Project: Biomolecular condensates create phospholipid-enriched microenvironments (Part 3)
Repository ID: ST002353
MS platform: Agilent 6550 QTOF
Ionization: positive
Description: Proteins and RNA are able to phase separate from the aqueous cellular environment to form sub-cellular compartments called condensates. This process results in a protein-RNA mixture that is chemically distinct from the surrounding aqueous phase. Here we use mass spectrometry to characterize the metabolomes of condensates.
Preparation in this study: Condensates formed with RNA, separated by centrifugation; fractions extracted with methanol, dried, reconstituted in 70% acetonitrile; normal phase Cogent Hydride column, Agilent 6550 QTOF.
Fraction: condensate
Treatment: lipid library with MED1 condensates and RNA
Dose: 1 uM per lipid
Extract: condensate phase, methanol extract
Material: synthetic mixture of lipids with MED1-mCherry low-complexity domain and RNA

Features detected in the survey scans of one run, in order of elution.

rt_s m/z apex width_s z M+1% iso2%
10 456.437 1.5e3 25 - - -
11 357.309 2.3e3 12 - - -
11 332.280 1.6e3 13 - - -
11 413.339 1.5e3 5 - - -
11 313.210 1.5e3 27 - - -
11 276.179 1.4e3 13 - - -
11 396.387 1.3e3 21 - - -
11 358.221 9.7e2 8 - - -
12 455.388 1.5e3 17 - - -
12 416.301 1.2e3 10 - - -
13 177.127 1.2e3 6 - - -
13 238.144 9.7e2 7 - - -
13 457.404 8.7e2 8 - - -
14 282.249 1.4e3 20 - - -
14 202.108 1.2e3 5 - - -
14 206.153 1.2e3 11 - - -
15 443.389 1.4e3 18 - - -
16 335.220 1.2e3 12 - - -
16 284.189 1.1e3 8 - - -
16 438.433 1.0e3 4 - - -
17 329.248 1.7e3 18 - - -
17 278.211 1.3e3 9 - - -
17 304.249 1.1e3 13 - - -
17 402.285 1.1e3 11 - - -
17 582.545 8.4e2 8 - - -
18 165.128 1.6e3 18 - - -
18 239.127 1.5e3 14 - - -
18 458.379 1.3e3 5 - - -
18 181.086 1.2e3 8 - - -
18 372.238 1.0e3 9 - - -
18 287.276 9.7e2 9 - - -
19 453.399 2.1e3 25 - - -
19 439.350 1.4e3 23 - - -
19 424.418 1.0e3 11 - - -
20 498.413 1.5e3 27 - - -
20 97.101 1.5e3 6 - - -
20 401.343 1.2e3 13 - - -
20 235.133 1.0e3 11 - - -
21 311.186 1.7e3 10 - - -
21 413.416 1.7e3 13 - - -
